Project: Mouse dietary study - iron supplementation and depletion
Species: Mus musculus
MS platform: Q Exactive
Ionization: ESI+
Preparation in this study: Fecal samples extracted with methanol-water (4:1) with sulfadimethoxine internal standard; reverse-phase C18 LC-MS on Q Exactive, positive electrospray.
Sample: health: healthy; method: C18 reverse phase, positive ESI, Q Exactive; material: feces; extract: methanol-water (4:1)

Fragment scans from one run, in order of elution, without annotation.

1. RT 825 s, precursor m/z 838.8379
S 50-100% | 226.9517
M 15-50% | 90.9773 / 158.9643 / 362.9265 / 430.9138
W 0-15% | 294.9385

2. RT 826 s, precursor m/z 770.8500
S 50-100% | 226.9516
M 15-50% | 90.9772 / 158.9643 / 362.9262
W 0-15% | 294.9387 / 430.9138 / 634.4451

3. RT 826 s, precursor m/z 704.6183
S 50-100% | 704.6178
M 15-50% | 226.9515
W 0-15% | 90.9772 / 95.0860 / 158.9648 / 160.9690 / 184.0735 / 228.9569 / 326.9951 / 362.9297 / 517.7216 / 522.9182 / 563.5010 / 593.6829 / 636.4432

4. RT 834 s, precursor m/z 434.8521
S 50-100% | 90.9773 / 220.9348
M 15-50% | 288.9224

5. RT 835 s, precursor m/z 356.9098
S 50-100% | 90.9773 / 220.9347
M 15-50% | 288.9222

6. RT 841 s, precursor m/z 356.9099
S 50-100% | 90.9773 / 220.9347
M 15-50% | 288.9225
W 0-15% | 287.8852

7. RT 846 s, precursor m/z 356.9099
S 50-100% | 90.9773 / 220.9349
M 15-50% | 288.9223
